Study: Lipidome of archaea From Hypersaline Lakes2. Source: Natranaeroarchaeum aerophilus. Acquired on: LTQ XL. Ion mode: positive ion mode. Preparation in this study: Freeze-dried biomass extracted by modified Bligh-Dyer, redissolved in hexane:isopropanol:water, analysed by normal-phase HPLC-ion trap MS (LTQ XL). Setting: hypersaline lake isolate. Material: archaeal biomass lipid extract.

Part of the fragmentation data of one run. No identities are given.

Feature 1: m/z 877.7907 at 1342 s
FAINT: 264.9813,309.2219,313.2126,353.0379,355.1749,357.0009,357.8881,373.1808,396.9866,401.1040,441.1680,444.5061,520.5129,533.2785,572.9622,577.1951,578.2950,635.1456,723.9669,815.0388,816.4197,862.2932,875.1855,876.1540 | MODERATE: 246.9650,861.0092 | INTENSE: 859.2070,860.2604

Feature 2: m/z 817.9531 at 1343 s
FAINT: 269.0024,522.3344,543.0723,545.2410 | MODERATE: 520.5134,798.5229 | INTENSE: 246.9818,524.2374

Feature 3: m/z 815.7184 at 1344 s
FAINT: 522.3412,798.3017 | MODERATE: 268.9801,520.5962,523.9876,524.8369 | INTENSE: 246.9619,543.0525

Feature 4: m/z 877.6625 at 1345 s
FAINT: 221.0059,247.0011,265.0943,308.9276,313.0252,353.0082,356.9661,397.1159,441.0161,577.1411,635.0793,771.0316,772.1752,840.8808,862.2265 | MODERATE: 861.2752 | INTENSE: 859.0766,860.1640

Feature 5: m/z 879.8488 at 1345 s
FAINT: 859.5806,861.0407 | MODERATE: 520.4938,860.3235 | INTENSE: 246.9112

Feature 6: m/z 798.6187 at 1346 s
FAINT: 173.0539,247.0470,343.2322,345.2444,346.2208,354.9973,401.2038,455.1662,523.3063,551.3154,553.4295,577.2672,591.1829,647.2573,685.2197,700.4311,701.3337,741.3166,742.3439,796.3601 | MODERATE: 454.1292,699.3713 | INTENSE: 453.0608

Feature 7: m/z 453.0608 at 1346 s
FAINT: 112.9253,125.0789,127.0707,139.1249,141.0482,153.0510,169.0169,173.8392,181.0586,182.9435,197.1531,211.0626,225.0580,299.1600,435.1727 | MODERATE: 97.1157,98.9815,155.1021,356.1819 | INTENSE: 172.9823,355.1152

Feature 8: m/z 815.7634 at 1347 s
FAINT: 177.0036,519.7687,522.7584,523.6343,539.2036,663.3713,797.5833,798.6331 | MODERATE: 520.6004,524.5219 | INTENSE: 246.9306,268.8884,543.1101

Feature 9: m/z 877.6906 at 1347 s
FAINT: 220.9108,264.9831,308.9831,313.0334,353.0942,357.1125,441.1942,484.9626,529.2578,635.0743,771.0874,862.2476 | MODERATE: 861.1727 | INTENSE: 859.1384,860.1340

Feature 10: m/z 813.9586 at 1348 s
FAINT: 346.1500,368.2179,369.9959,469.0370,470.0297,473.1060,521.8954,535.2247,599.2531,722.2568,731.5767,778.9068,795.1982,797.3055,803.2775,810.9752,811.6090 | MODERATE: 248.0081,475.1133,537.1334,540.2723,794.2448,796.0624,812.3941 | INTENSE: 247.0296,520.5394,538.2590,539.2347

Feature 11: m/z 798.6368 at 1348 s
FAINT: 172.9849,246.9961,343.1208,345.2224,355.1127,401.3076,455.0927,553.4717,591.2384,647.2357,700.5251,701.3992,741.3239,742.2747,796.2817 | MODERATE: 454.1275,699.4203 | INTENSE: 453.1026

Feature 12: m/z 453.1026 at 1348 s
FAINT: 113.1507,127.1240,139.0511,140.9100,153.1954,168.9542,173.9964,182.9972,197.1109,225.0658,337.2547,435.0869,436.2476 | MODERATE: 97.1021,98.9313,111.0970,155.0457 | INTENSE: 172.9808,355.1173,356.1414
